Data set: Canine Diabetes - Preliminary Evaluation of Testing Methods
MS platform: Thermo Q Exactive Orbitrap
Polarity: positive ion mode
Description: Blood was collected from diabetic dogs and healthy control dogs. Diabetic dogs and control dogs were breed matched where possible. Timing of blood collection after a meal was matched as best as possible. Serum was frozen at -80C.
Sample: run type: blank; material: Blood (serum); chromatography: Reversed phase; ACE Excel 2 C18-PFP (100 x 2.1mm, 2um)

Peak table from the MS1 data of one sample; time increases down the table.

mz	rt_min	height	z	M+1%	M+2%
84.0575	16.81	1.4e5	-	-	-
81.5204	16.82	2.9e5	-	-	-
92.0064	16.82	1.7e5	-	-	-
330.2027	16.82	1.2e5	-	-	-
111.0499	16.83	2.8e5	-	-	-
91.0055	16.83	1.6e5	-	-	-
183.0096	16.83	1.4e5	-	-	-
131.5715	16.83	1.2e5	-	-	-
134.0317	16.84	2.4e5	-	-	-
70.9910	16.84	1.9e5	-	-	-
84.0575	16.84	1.5e5	-	-	-
89.5066	16.84	7.6e5	-	-	-
125.0820	16.84	6.2e5	-	-	-
188.9779	16.84	3.9e5	-	-	-
88.0756	16.84	2.7e5	-	-	-
72.0808	16.84	1.1e5	-	-	-
133.0755	16.84	1.0e5	-	-	-
139.9876	16.84	7.7e5	-	-	-
92.5031	16.84	3.1e5	-	-	-
143.9583	16.84	3.1e5	-	-	-
131.4938	16.84	1.4e5	-	-	-
110.9894	16.85	3.5e5	-	-	-
70.9910	16.85	1.9e5	-	-	-
111.9865	16.85	1.4e5	-	-	-
229.0100	16.85	1.1e5	-	-	-
340.3473	16.85	1.1e5	-	-	-
91.0083	16.85	3.8e5	-	-	-
89.0081	16.85	3.6e5	-	-	-
144.1130	16.85	1.1e5	-	-	-
93.5030	16.86	9.8e4	-	-	-
182.0221	16.86	2.1e5	-	-	-
102.0742	16.87	5.1e5	1	4	-
215.9828	16.87	3.7e5	-	-	-
84.0575	16.87	1.6e5	-	-	-
230.0042	16.87	1.5e5	-	-	-
130.0608	16.87	1.0e5	-	-	-
81.5204	16.87	3.8e5	-	-	-
94.0650	16.87	1.5e5	-	-	-
212.1178	16.87	1.0e5	-	-	-
109.0225	16.87	5.7e5	-	-	-
383.3294	16.87	2.1e5	-	-	-
114.0912	16.87	2.0e5	-	-	-
228.2680	16.87	9.7e4	-	-	-
88.0756	16.88	3.3e5	-	-	-
84.0575	16.88	1.5e5	-	-	-
140.0679	16.88	1.3e5	-	-	-
130.0348	16.88	1.0e5	-	-	-
89.5066	16.88	7.8e5	-	-	-
111.0510	16.89	3.5e5	-	-	-
112.0495	16.89	1.4e5	-	-	-
70.9910	16.89	2.0e5	-	-	-
102.0911	16.89	1.3e5	-	-	-
165.1131	16.89	5.7e5	-	-	-
325.9364	16.89	1.7e5	-	-	-
147.9833	16.89	1.4e5	-	-	-
224.0110	16.89	1.1e5	-	-	-
81.5204	16.90	3.7e5	-	-	-
89.0081	16.90	3.6e5	-	-	-
92.0064	16.90	1.3e5	-	-	-
125.5294	16.90	1.2e5	-	-	-
111.9864	16.90	1.3e5	-	-	-
91.0084	16.91	4.0e5	-	-	-
145.9851	16.91	3.4e5	-	-	-
181.0140	16.91	3.3e5	-	-	-
289.1764	16.91	9.5e4	-	-	-
353.2181	16.91	1.4e5	-	-	-
103.9550	16.92	2.7e5	-	-	-
122.0270	16.92	1.0e5	-	-	-
629.5160	16.92	1.6e5	-	-	-
248.1699	16.92	2.2e5	-	-	-
442.4065	16.92	1.1e5	-	-	-
111.1421	16.93	1.6e5	-	-	-
74.0964	16.93	2.8e5	-	-	-
174.9564	16.93	2.1e5	-	-	-
145.9536	16.93	1.3e5	-	-	-
137.1072	16.93	1.1e5	-	-	-
999.2863	16.93	9.7e4	-	-	-
152.0464	16.93	1.8e5	-	-	-
130.5333	16.94	2.0e5	-	-	-
100.1120	16.94	1.8e5	-	-	-
102.1277	16.94	1.2e5	-	-	-
92.5031	16.94	3.9e5	-	-	-
141.5280	16.94	2.4e5	-	-	-
230.1393	16.94	1.8e5	-	-	-
110.8971	16.94	1.3e5	-	-	-
131.0222	16.94	9.6e4	-	-	-
89.5066	16.94	7.1e5	-	-	-
84.0575	16.94	1.6e5	-	-	-
206.1395	16.94	1.3e5	-	-	-
270.3148	16.95	2.6e5	1	28	-
217.9789	16.95	2.3e5	-	-	-
102.0658	16.95	1.9e5	-	-	-
92.0061	16.95	1.2e5	-	-	-
143.0812	16.95	3.8e5	-	-	-
110.9886	16.95	3.1e5	-	-	-
131.4925	16.95	1.3e5	-	-	-
111.9855	16.95	1.2e5	-	-	-
105.9533	16.95	1.2e5	-	-	-
92.5031	16.95	3.1e5	-	-	-
123.0914	16.96	3.2e5	-	-	-
81.0447	16.96	3.5e5	-	-	-
111.0543	16.96	1.4e5	-	-	-
89.5066	16.96	7.0e5	-	-	-
84.0575	16.96	1.4e5	-	-	-
91.0082	16.97	3.7e5	-	-	-
116.5239	16.97	2.1e5	-	-	-
71.0604	16.97	1.6e5	-	-	-
93.5030	16.97	1.0e5	-	-	-
90.9766	16.97	2.8e5	-	-	-
106.0456	16.97	2.0e5	-	-	-
123.0489	16.97	1.5e5	-	-	-
70.9910	16.98	2.0e5	-	-	-
108.0808	16.98	1.4e5	-	-	-
111.0660	16.98	1.4e5	-	-	-
92.0064	16.98	1.3e5	-	-	-
110.8970	16.98	1.1e5	-	-	-
110.9909	16.99	2.5e5	-	-	-
111.9880	16.99	1.0e5	-	-	-
134.5295	16.99	5.2e5	-	-	-
91.0084	16.99	3.4e5	-	-	-
100.0757	16.99	1.1e5	-	-	-
131.4957	16.99	1.0e5	-	-	-
122.0963	17.00	2.0e5	-	-	-
998.2869	17.00	9.4e4	-	-	-
111.0512	17.00	3.2e5	-	-	-
203.9332	17.00	9.4e4	-	-	-
84.0575	17.01	1.7e5	-	-	-
152.0817	17.01	6.9e5	-	-	-
154.0976	17.01	4.7e5	-	-	-
181.1077	17.01	3.5e5	1	10	-
84.0443	17.01	3.3e5	-	-	-
114.0682	17.01	3.1e5	-	-	-
175.0979	17.01	3.0e5	-	-	-
139.0740	17.01	2.8e5	-	-	-
147.0663	17.01	2.3e5	-	-	-
169.0844	17.01	2.2e5	-	-	-
127.0863	17.01	2.0e5	-	-	-
150.1026	17.01	1.6e5	-	-	-
151.0974	17.01	1.4e5	-	-	-
76.0393	17.01	1.3e5	-	-	-
110.0794	17.01	1.2e5	-	-	-
112.0870	17.01	1.2e5	-	-	-
90.0549	17.01	1.1e5	-	-	-
167.1055	17.01	1.0e5	-	-	-
74.0600	17.02	6.6e5	-	-	-
83.0407	17.02	1.2e5	-	-	-
123.0670	17.02	1.4e5	-	-	-
82.0416	17.02	1.4e5	-	-	-
138.1024	17.03	5.1e5	-	-	-
178.0845	17.03	3.7e5	-	-	-
159.0662	17.03	3.3e5	-	-	-
97.0523	17.03	2.7e5	-	-	-
119.0815	17.03	2.4e5	-	-	-
135.0666	17.03	1.7e5	-	-	-
86.0600	17.03	1.5e5	-	-	-
83.0800	17.03	1.3e5	-	-	-
214.1081	17.03	1.0e5	-	-	-
110.0711	17.03	6.6e5	-	-	-
200.0925	17.03	4.2e5	-	-	-
100.0523	17.03	2.4e5	-	-	-
195.0871	17.03	1.8e5	-	-	-
115.0748	17.03	1.5e5	-	-	-
119.0603	17.03	1.3e5	-	-	-
199.0849	17.03	1.3e5	-	-	-
71.0604	17.03	1.2e5	-	-	-
108.0558	17.03	6.0e5	-	-	-
72.0444	17.03	6.0e5	-	-	-
191.0921	17.03	3.4e5	-	-	-
150.0900	17.03	2.3e5	-	-	-
80.0495	17.03	1.8e5	-	-	-
129.0654	17.03	1.4e5	-	-	-
166.0854	17.04	3.0e5	-	-	-
233.1262	17.04	1.2e5	-	-	-
215.1160	17.04	3.8e5	-	-	-
199.1688	17.04	1.4e5	-	-	-
164.1058	17.04	1.3e5	-	-	-
83.0399	17.04	1.1e5	-	-	-
141.0657	17.04	2.2e5	-	-	-
193.1029	17.04	1.6e5	-	-	-
165.0893	17.05	7.2e5	-	-	-
189.1132	17.05	4.8e5	-	-	-
136.0503	17.05	4.2e5	-	-	-
150.0660	17.05	2.6e5	-	-	-
140.0578	17.05	5.1e5	-	-	-
109.0631	17.05	4.5e5	-	-	-
194.1159	17.05	2.9e5	-	-	-
109.0396	17.05	2.6e5	-	-	-
127.0820	17.05	1.2e5	-	-	-
122.0472	17.06	1.8e5	-	-	-
101.0597	17.06	1.7e5	-	-	-
79.0417	17.06	1.7e5	-	-	-
137.0943	17.06	2.2e5	-	-	-
106.0400	17.06	1.0e5	-	-	-
112.0500	17.06	1.5e5	-	-	-
85.0759	17.06	1.4e5	-	-	-
85.0523	17.06	1.1e5	-	-	-
115.0499	17.07	2.8e5	-	-	-
150.0976	17.07	1.2e5	-	-	-
229.1315	17.07	6.8e5	1	17	-
122.0668	17.07	1.7e5	-	-	-
